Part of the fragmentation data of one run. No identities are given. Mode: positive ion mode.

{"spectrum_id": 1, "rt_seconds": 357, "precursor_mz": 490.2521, "peakList": [[365.145, 100], [401.164, 79], [437.189, 70], [442.196, 59], [420.180, 56], [406.178, 56], [419.177, 56], [328.798, 54], [384.158, 52], [291.196, 50], [309.211, 50], [288.923, 47], [402.170, 44], [487.201, 43], [91.058, 42], [135.089, 39], [357.157, 39], [447.171, 38]]}

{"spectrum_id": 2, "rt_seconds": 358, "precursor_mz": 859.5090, "peakList": [[226.951, 100], [751.911, 76], [816.036, 68], [362.924, 67], [789.221, 67], [732.765, 64], [127.076, 63], [361.254, 61], [719.876, 61], [766.723, 61], [794.278, 60], [755.780, 59], [832.842, 59], [561.130, 57], [826.811, 57], [405.852, 56], [595.199, 55], [755.987, 55]]}

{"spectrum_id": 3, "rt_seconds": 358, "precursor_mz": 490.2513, "peakList": [[401.170, 100], [365.146, 77], [419.177, 69], [366.154, 53], [383.156, 48], [402.162, 40], [420.179, 39], [471.265, 33], [438.191, 33], [239.241, 32], [442.193, 31], [425.181, 30], [424.191, 27], [166.091, 25], [406.168, 25], [249.947, 24], [133.095, 24], [383.810, 23]]}

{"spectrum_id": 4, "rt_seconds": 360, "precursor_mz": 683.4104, "peakList": [[226.950, 100], [410.982, 100], [137.052, 93], [482.901, 93], [269.976, 92], [362.930, 90], [668.536, 90], [294.000, 89], [133.086, 85], [479.905, 85], [581.905, 84], [269.051, 82], [526.410, 80], [625.303, 80], [112.088, 79], [680.341, 79], [638.153, 74], [507.129, 72]]}

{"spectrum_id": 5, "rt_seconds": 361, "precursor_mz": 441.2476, "peakList": [[371.168, 100], [438.255, 50], [438.758, 44], [439.153, 39], [177.110, 38], [305.209, 27], [383.163, 27], [171.062, 25], [408.220, 25], [411.326, 25], [253.148, 24], [166.086, 24], [175.108, 23], [238.211, 23], [439.204, 23], [285.151, 23], [230.977, 22], [288.926, 22]]}

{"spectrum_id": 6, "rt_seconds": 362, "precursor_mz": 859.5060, "peakList": [[320.856, 100], [785.763, 98], [791.973, 96], [719.533, 92], [158.992, 87], [533.664, 85], [302.922, 83], [753.384, 83], [773.532, 83], [355.215, 81], [226.948, 79], [784.018, 79], [423.229, 77], [787.259, 77], [834.674, 77], [96.051, 75], [370.212, 75], [485.095, 75]]}

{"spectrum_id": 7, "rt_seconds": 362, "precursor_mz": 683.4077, "peakList": [[566.043, 100], [226.966, 97], [608.272, 95], [507.192, 80], [287.141, 77], [335.238, 74], [353.267, 72], [530.263, 72], [448.080, 66], [476.824, 66], [341.108, 65], [349.203, 63], [361.226, 60], [224.929, 57], [320.247, 55], [361.177, 55], [681.401, 55], [348.180, 54]]}

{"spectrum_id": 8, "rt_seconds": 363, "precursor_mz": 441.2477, "peakList": [[438.253, 100], [371.162, 96], [438.762, 86], [439.197, 70], [430.272, 53], [407.344, 47], [367.201, 45], [204.108, 41], [383.179, 39], [367.697, 39], [168.106, 35], [396.860, 35], [413.695, 34], [357.170, 34], [381.906, 32], [425.271, 31], [133.081, 30], [416.744, 30]]}

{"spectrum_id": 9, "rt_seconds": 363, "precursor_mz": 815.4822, "peakList": [[779.982, 100], [361.238, 94], [287.154, 92], [651.410, 89], [737.264, 89], [223.978, 85], [330.995, 85], [506.874, 83], [435.273, 81], [446.897, 81], [684.741, 81], [555.098, 79], [269.960, 77], [447.891, 75], [813.462, 75], [599.181, 74], [603.721, 74], [785.545, 74]]}

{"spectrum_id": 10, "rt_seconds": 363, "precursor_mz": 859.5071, "peakList": [[666.039, 100], [423.221, 90], [762.672, 85], [721.499, 81], [719.208, 78], [796.764, 78], [147.081, 76], [229.085, 76], [702.066, 76], [439.139, 74], [824.974, 74], [473.151, 72], [366.930, 71], [416.907, 71], [653.871, 71], [284.902, 69], [589.458, 69], [795.725, 69]]}

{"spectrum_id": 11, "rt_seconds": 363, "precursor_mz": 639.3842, "peakList": [[361.230, 100], [303.924, 93], [364.270, 81], [556.240, 81], [597.079, 70], [330.105, 69], [567.318, 66], [371.154, 64], [387.218, 64], [453.171, 64], [636.391, 64], [343.229, 63], [361.287, 63], [619.312, 63], [118.969, 61], [243.943, 61], [299.189, 61], [350.892, 61]]}

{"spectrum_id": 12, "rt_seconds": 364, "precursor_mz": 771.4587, "peakList": [[767.527, 100], [226.949, 62], [638.676, 52], [705.093, 49], [710.936, 46], [634.834, 43], [661.469, 43], [380.771, 42], [642.883, 41], [732.498, 41], [116.076, 41], [428.823, 41], [606.108, 41], [655.907, 41], [305.922, 40], [363.928, 40], [654.908, 40], [766.594, 40]]}

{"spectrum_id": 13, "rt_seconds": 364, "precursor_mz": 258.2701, "peakList": [[256.300, 100], [241.159, 33], [57.994, 31], [219.104, 31], [208.145, 30], [133.969, 30], [193.164, 30], [256.085, 29], [94.075, 28], [178.992, 27], [239.145, 27], [229.112, 26], [205.991, 26], [170.018, 25], [144.978, 23], [201.116, 23], [123.118, 23], [104.056, 21]]}

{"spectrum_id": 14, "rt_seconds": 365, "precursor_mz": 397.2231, "peakList": [[359.217, 100], [294.116, 90], [107.008, 88], [217.138, 80], [394.729, 78], [395.237, 78], [360.228, 73], [357.152, 72], [147.080, 70], [391.273, 68], [233.069, 67], [110.104, 65], [133.088, 65], [273.174, 65], [377.349, 65], [309.185, 63], [382.403, 63], [155.066, 62]]}

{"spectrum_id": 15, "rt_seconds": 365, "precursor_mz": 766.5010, "peakList": [[685.377, 100], [371.161, 97], [353.218, 64], [469.214, 61], [543.158, 56], [595.047, 56], [657.911, 56], [750.534, 55], [485.362, 52], [226.952, 51], [158.967, 49], [606.951, 49], [635.301, 49], [275.240, 48], [330.213, 48], [359.262, 48], [430.920, 48], [571.054, 48]]}

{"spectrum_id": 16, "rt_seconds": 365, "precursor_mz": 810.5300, "peakList": [[484.275, 100], [361.237, 88], [147.102, 84], [808.422, 76], [767.410, 75], [363.249, 73], [465.119, 73], [773.315, 70], [677.919, 69], [181.078, 67], [301.144, 67], [385.218, 67], [552.315, 67], [645.479, 67], [131.068, 66], [136.076, 66], [500.099, 64], [726.982, 63]]}

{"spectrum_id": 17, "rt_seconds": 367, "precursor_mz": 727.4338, "peakList": [[287.149, 100], [724.511, 99], [155.068, 83], [226.958, 82], [634.614, 78], [199.093, 75], [642.337, 73], [227.122, 65], [332.887, 65], [220.935, 64], [629.221, 64], [641.345, 64], [563.248, 62], [653.401, 61], [298.013, 58], [462.847, 58], [565.252, 58], [719.229, 58]]}

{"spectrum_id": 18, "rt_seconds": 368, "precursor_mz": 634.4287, "peakList": [[361.231, 100], [291.099, 88], [292.231, 77], [430.907, 54], [335.718, 52], [359.220, 49], [362.917, 49], [575.318, 48], [131.073, 46], [617.419, 46], [133.081, 42], [325.201, 42], [285.231, 41], [292.255, 41], [431.304, 41], [600.374, 40], [295.226, 39], [322.154, 39]]}

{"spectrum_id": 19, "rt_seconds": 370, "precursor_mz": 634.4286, "peakList": [[177.104, 100], [617.431, 87], [297.179, 68], [186.090, 65], [553.298, 65], [139.043, 62], [277.172, 61], [327.161, 60], [362.935, 57], [292.235, 56], [147.081, 55], [291.226, 55], [632.055, 55], [476.794, 54], [220.938, 53], [230.881, 51], [401.772, 51], [430.910, 51]]}

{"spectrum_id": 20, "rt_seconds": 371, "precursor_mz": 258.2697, "peakList": [[256.299, 100], [113.041, 67], [189.177, 55], [113.070, 53], [159.178, 52], [256.060, 52], [205.889, 51], [179.971, 47], [197.914, 44], [189.158, 42], [214.906, 42], [199.115, 41], [201.012, 41], [240.272, 40], [256.266, 40]]}

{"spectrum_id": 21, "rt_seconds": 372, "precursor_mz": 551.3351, "peakList": [[199.092, 100], [287.145, 82], [465.249, 62], [356.702, 58], [268.987, 45], [301.137, 43], [173.046, 40], [260.946, 39], [184.109, 39], [482.325, 38], [141.059, 37], [331.165, 36], [452.324, 36], [480.211, 36], [277.116, 36], [391.939, 35], [425.222, 35], [200.104, 34]]}

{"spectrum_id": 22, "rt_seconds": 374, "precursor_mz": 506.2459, "peakList": [[192.101, 100], [164.105, 33], [504.248, 30], [210.113, 16], [434.257, 16], [193.105, 16], [121.091, 16], [435.225, 15], [421.232, 14], [179.110, 13], [75.925, 12], [188.069, 12], [243.116, 11], [136.078, 11], [263.108, 11], [343.232, 11], [439.206, 10], [479.353, 10]]}

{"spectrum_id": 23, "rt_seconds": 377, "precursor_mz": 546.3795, "peakList": [[529.369, 100], [133.087, 38], [247.212, 37], [530.374, 36], [403.228, 27], [465.242, 24], [447.423, 23], [335.261, 22], [149.096, 22], [272.162, 21], [489.938, 21], [469.233, 21], [531.399, 21], [141.055, 20], [254.147, 20], [136.120, 19], [350.147, 18], [361.238, 18]]}

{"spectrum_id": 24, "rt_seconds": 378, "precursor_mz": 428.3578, "peakList": [[309.282, 100], [324.323, 76], [226.951, 47], [425.218, 42], [325.335, 39], [310.285, 38], [426.233, 35], [385.200, 33], [359.213, 28], [361.236, 26], [162.096, 25], [266.096, 25], [358.207, 22], [397.725, 22], [311.275, 21], [140.058, 21], [283.218, 20], [153.021, 20]]}

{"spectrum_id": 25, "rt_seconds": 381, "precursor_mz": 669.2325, "peakList": [[582.244, 100], [567.221, 99], [583.248, 73], [553.243, 69], [226.955, 47], [539.225, 46], [593.262, 40], [533.215, 39], [594.193, 39], [496.248, 34], [517.178, 33], [128.956, 32], [667.393, 32], [324.144, 32], [529.337, 31], [535.214, 31], [476.215, 30], [90.980, 30]]}

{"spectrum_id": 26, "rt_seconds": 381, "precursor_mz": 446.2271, "peakList": [[128.956, 100], [401.165, 95], [199.078, 92], [257.144, 87], [136.962, 85], [410.265, 85], [170.966, 83], [343.254, 83], [366.154, 83], [377.227, 83], [355.188, 82], [377.199, 82], [337.230, 75], [365.019, 73], [241.128, 72], [342.134, 72], [413.293, 72], [214.918, 68]]}

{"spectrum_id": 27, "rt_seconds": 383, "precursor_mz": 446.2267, "peakList": [[383.155, 100], [288.819, 74], [402.174, 74], [176.075, 66], [251.116, 59], [320.072, 59], [373.297, 59], [117.073, 58], [106.948, 56], [115.115, 55], [230.989, 54], [377.234, 54], [383.307, 52], [398.423, 51], [317.191, 48], [329.819, 48], [387.147, 48], [235.130, 47]]}

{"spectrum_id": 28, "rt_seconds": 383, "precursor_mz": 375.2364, "peakList": [[359.221, 100], [280.159, 82], [279.156, 78], [237.140, 48], [263.159, 47], [215.084, 46], [260.124, 45], [353.196, 45], [372.217, 43], [174.087, 41], [191.107, 41], [249.138, 41], [282.020, 38], [331.189, 38], [360.249, 38], [321.109, 37], [223.126, 36], [294.211, 34]]}

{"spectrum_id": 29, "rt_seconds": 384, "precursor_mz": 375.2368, "peakList": [[279.155, 100], [360.238, 83], [263.164, 75], [372.711, 75], [289.141, 69], [235.138, 65], [275.169, 59], [234.158, 55], [280.159, 55], [103.041, 45], [250.154, 44], [274.070, 44], [289.174, 44], [297.028, 43], [291.156, 42], [233.144, 42], [343.177, 42], [349.671, 42]]}

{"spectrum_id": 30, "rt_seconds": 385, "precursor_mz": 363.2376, "peakList": [[361.234, 100], [234.142, 29], [226.953, 19], [294.214, 13], [245.050, 13], [349.190, 13], [233.142, 13], [293.962, 12], [206.126, 12], [285.117, 12], [167.016, 12], [294.290, 11], [310.275, 11], [127.029, 11], [286.187, 11], [315.867, 11], [276.168, 11], [287.310, 11]]}

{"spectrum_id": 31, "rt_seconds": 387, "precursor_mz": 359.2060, "peakList": [[357.208, 100], [250.111, 86], [290.108, 69], [297.112, 38], [208.105, 31], [293.209, 30], [105.077, 25], [313.126, 25], [199.073, 25], [285.117, 23], [257.118, 23], [312.164, 23], [320.915, 23], [303.231, 22], [258.771, 22], [284.684, 21], [249.111, 21], [111.111, 21]]}

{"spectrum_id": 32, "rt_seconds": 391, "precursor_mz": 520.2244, "peakList": [[453.169, 100], [385.181, 57], [499.161, 56], [399.354, 47], [386.196, 46], [458.363, 44], [375.828, 40], [508.785, 40]]}

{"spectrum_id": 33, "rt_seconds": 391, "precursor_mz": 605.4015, "peakList": [[202.018, 100], [404.857, 90], [470.811, 90], [546.075, 89], [427.486, 87], [505.683, 77], [508.874, 76], [550.087, 71], [158.964, 69], [547.727, 63], [191.090, 61], [563.409, 61]]}

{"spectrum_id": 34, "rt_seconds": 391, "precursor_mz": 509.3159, "peakList": [[507.328, 100], [506.247, 14], [507.255, 4]]}

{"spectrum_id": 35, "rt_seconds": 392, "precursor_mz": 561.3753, "peakList": [[288.920, 100], [357.138, 56], [518.473, 55], [536.458, 49], [226.948, 48], [533.200, 48], [262.082, 47], [421.940, 47], [334.837, 45], [141.087, 44], [393.778, 44], [109.064, 43], [347.063, 43], [513.229, 42], [415.782, 40], [537.191, 40]]}

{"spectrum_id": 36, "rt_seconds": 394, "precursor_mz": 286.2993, "peakList": [[284.293, 100], [284.327, 67], [218.013, 34], [189.111, 32], [219.007, 28], [233.808, 24], [214.020, 23], [92.103, 22], [152.055, 21], [250.930, 21], [282.321, 21], [257.227, 21], [109.101, 20], [267.152, 20], [91.079, 19], [127.936, 19], [210.951, 19], [145.101, 18]]}

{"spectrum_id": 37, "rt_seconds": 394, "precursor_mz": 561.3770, "peakList": [[559.374, 100], [293.210, 98], [295.171, 90], [559.810, 90], [265.148, 84], [291.238, 82], [297.827, 82], [402.837, 82], [373.220, 80], [431.887, 76], [220.938, 73], [226.958, 73], [460.931, 73], [517.281, 73], [344.949, 71], [416.167, 71], [500.148, 71], [521.158, 71]]}

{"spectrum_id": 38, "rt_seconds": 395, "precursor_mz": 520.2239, "peakList": [[517.369, 100], [518.371, 36], [448.227, 10], [347.185, 9], [490.202, 9], [366.873, 9], [453.172, 8], [293.205, 8], [507.497, 8], [410.281, 8], [478.150, 7], [233.060, 7], [518.219, 7], [309.273, 6], [416.188, 6], [518.310, 6], [136.071, 6], [409.129, 6]]}

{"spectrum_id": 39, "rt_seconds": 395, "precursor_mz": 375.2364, "peakList": [[160.892, 100], [227.068, 85], [124.054, 83], [277.218, 81], [313.205, 81], [354.697, 81], [281.236, 78], [326.078, 78], [217.878, 76], [201.156, 74], [373.194, 74], [236.139, 72], [272.878, 72], [122.058, 71], [315.697, 71], [208.091, 69], [249.152, 64], [117.873, 62]]}

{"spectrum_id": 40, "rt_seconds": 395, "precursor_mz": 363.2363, "peakList": [[283.171, 100], [289.144, 84], [340.384, 80], [226.952, 69], [323.188, 69], [283.305, 62], [346.244, 62], [361.188, 62], [361.245, 62], [286.310, 61], [261.178, 59]]}

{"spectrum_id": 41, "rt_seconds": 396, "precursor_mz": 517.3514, "peakList": [[515.310, 100], [399.771, 82], [303.244, 76], [301.141, 68], [167.010, 62], [218.181, 61], [301.072, 61], [472.207, 61], [474.467, 59], [242.276, 58], [452.218, 58], [269.244, 57], [365.228, 55], [415.956, 55], [460.226, 55], [514.428, 54], [207.990, 53], [227.965, 53]]}

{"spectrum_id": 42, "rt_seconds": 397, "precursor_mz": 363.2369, "peakList": [[361.234, 100], [293.207, 40], [226.952, 36], [286.307, 35], [360.216, 35], [322.849, 31], [237.128, 30], [307.086, 30], [338.925, 30], [291.158, 29], [360.131, 29], [190.095, 29], [273.224, 28], [267.165, 28], [281.253, 28], [303.144, 27], [349.168, 27], [141.066, 25]]}

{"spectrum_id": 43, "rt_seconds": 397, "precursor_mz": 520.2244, "peakList": [[517.370, 100], [518.374, 32], [353.844, 11], [418.235, 8], [353.178, 8], [336.128, 8], [235.140, 7], [251.129, 7], [263.990, 7], [383.152, 7], [517.291, 7], [274.888, 7], [343.067, 7], [288.914, 6], [429.901, 6], [453.218, 6], [503.261, 6], [267.191, 6]]}

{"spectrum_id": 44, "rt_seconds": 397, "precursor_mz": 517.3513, "peakList": [[515.180, 100], [460.231, 93], [484.421, 83], [414.185, 64], [322.902, 59], [411.125, 59], [270.323, 54], [488.182, 53], [235.137, 51], [282.854, 50], [408.864, 50], [480.395, 50], [386.185, 49], [406.806, 49], [515.370, 49], [351.795, 46], [433.229, 45], [472.839, 45]]}

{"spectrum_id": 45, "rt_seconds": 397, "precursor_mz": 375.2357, "peakList": [[180.105, 100], [373.162, 91], [291.163, 80], [104.910, 74], [129.056, 74], [360.237, 73], [188.114, 70], [288.914, 70], [304.890, 70], [354.110, 70], [223.131, 68], [301.245, 67], [222.126, 65], [260.898, 65], [310.209, 65], [355.290, 65], [251.205, 64], [303.123, 64]]}

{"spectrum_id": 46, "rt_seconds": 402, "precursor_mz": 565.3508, "peakList": [[362.922, 100], [562.394, 71], [226.956, 64], [366.301, 56], [401.672, 56], [537.114, 56], [385.149, 52], [543.219, 52], [293.202, 48], [187.089, 46], [359.210, 46], [385.243, 46], [490.127, 46], [420.185, 45], [248.923, 42], [500.821, 42], [325.134, 41], [493.415, 41]]}

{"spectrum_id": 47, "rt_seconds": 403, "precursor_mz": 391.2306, "peakList": [[181.081, 100], [356.413, 85], [178.828, 82], [283.155, 82], [370.239, 80], [239.087, 71], [140.061, 69], [160.819, 69], [263.171, 69], [349.172, 69], [166.081, 68], [338.881, 68], [293.206, 65], [302.226, 65], [143.001, 62], [319.211, 62], [289.173, 60], [345.840, 60]]}

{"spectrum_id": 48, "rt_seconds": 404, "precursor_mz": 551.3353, "peakList": [[218.072, 100], [523.179, 100], [549.401, 96], [418.135, 94], [140.962, 92], [227.077, 92], [262.921, 91], [142.063, 85], [183.063, 85], [549.186, 85], [275.264, 83], [401.010, 83], [225.087, 79], [509.122, 79], [366.298, 77], [171.063, 75], [439.189, 75], [465.824, 75]]}

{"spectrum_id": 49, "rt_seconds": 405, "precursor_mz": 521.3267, "peakList": [[371.192, 100], [158.959, 92], [112.050, 83], [156.078, 78], [519.328, 75], [481.131, 74], [295.027, 72], [381.185, 71], [284.113, 69], [361.241, 69], [467.538, 69], [127.037, 66], [181.094, 65], [229.096, 65], [299.140, 65], [416.106, 65], [471.333, 65], [407.210, 63]]}

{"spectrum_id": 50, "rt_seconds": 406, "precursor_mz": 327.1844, "peakList": [[285.280, 100], [47.007, 89], [307.224, 87], [281.947, 86], [162.081, 84], [286.311, 80], [203.764, 77], [319.232, 76], [225.278, 73], [271.164, 70], [145.898, 69], [325.154, 67], [191.103, 64], [267.202, 64], [297.177, 64], [236.839, 63], [259.170, 63], [278.117, 61]]}

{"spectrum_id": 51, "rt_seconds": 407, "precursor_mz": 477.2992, "peakList": [[136.938, 100], [208.119, 95], [273.993, 89], [209.186, 87], [347.893, 87], [140.075, 86], [173.075, 86], [407.725, 86], [474.311, 86], [125.058, 84], [304.979, 79], [214.930, 77], [349.186, 77], [430.284, 77], [459.253, 77], [297.065, 75], [408.272, 75], [367.330, 73]]}

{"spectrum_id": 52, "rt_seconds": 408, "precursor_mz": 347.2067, "peakList": [[301.177, 100], [221.114, 68], [260.174, 33], [220.143, 31], [261.145, 23], [329.207, 21], [345.240, 16], [302.182, 15], [270.315, 14], [133.062, 13], [259.164, 13], [330.215, 11], [249.149, 10], [219.137, 9], [345.204, 9], [209.117, 8], [194.127, 8], [289.176, 8]]}

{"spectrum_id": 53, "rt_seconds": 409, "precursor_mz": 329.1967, "peakList": [[327.196, 100], [286.306, 24], [309.245, 19], [119.088, 17], [179.099, 16], [276.196, 13], [161.987, 12], [207.102, 12], [210.074, 12], [267.221, 12], [283.125, 12], [283.158, 11], [292.310, 11], [327.236, 11], [327.376, 11], [171.013, 11], [235.145, 11], [327.028, 10]]}

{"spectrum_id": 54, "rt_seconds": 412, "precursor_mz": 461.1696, "peakList": [[356.118, 100], [357.120, 31], [358.112, 18], [433.200, 5], [146.071, 4]]}

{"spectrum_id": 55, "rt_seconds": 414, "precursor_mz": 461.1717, "peakList": [[356.118, 100], [357.122, 30], [358.118, 14], [429.212, 5]]}

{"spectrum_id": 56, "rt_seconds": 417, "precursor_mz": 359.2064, "peakList": [[226.949, 100], [328.261, 95], [288.920, 93], [357.201, 82], [287.083, 80], [172.834, 72], [173.138, 72], [344.298, 72], [208.915, 69], [320.314, 69], [187.072, 68], [333.247, 66], [356.190, 66], [169.958, 63], [189.037, 63], [259.145, 63], [318.045, 63], [173.099, 61]]}

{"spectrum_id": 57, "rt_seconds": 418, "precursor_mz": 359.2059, "peakList": [[357.144, 100], [288.922, 98], [226.949, 91], [282.900, 86], [220.933, 80], [357.404, 67], [340.223, 66], [139.078, 58], [197.084, 58], [278.233, 58], [319.204, 57], [341.888, 57], [357.108, 57], [100.073, 55], [155.109, 55], [197.117, 53], [220.971, 53], [297.158, 53]]}

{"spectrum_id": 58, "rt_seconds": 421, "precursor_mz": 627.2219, "peakList": [[345.242, 100], [468.214, 85], [226.950, 74], [424.893, 72], [496.239, 69], [540.235, 66], [305.212, 55], [505.222, 50], [327.192, 47], [541.232, 46], [495.202, 43], [304.907, 42], [524.243, 42], [552.447, 39], [329.208, 37], [467.197, 36], [567.220, 36], [558.818, 34]]}

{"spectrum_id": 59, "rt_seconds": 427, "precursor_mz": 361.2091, "peakList": [[359.217, 100], [226.951, 41], [158.964, 40], [286.314, 21], [321.209, 20], [135.059, 20], [242.047, 20], [257.716, 20], [342.094, 20], [266.288, 18], [295.192, 18], [338.243, 18], [279.160, 17], [286.194, 17], [165.127, 16], [302.171, 16], [100.873, 15], [143.087, 15]]}

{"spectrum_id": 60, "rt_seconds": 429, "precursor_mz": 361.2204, "peakList": [[359.216, 100], [285.174, 54], [257.198, 35], [151.021, 35], [235.182, 33], [158.968, 33], [167.054, 32], [211.047, 31], [226.987, 31], [243.120, 30], [324.174, 30], [142.048, 28], [246.070, 28], [281.122, 26], [124.987, 25], [132.962, 25], [267.163, 25], [336.339, 25]]}

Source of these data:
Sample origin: Cyanobacteria
Acquired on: maXis
Preparation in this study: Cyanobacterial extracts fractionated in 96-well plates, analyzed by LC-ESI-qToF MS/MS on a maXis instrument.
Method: LC-ESI-qToF MS/MS, maXis
Dataset: Cyanobacteria
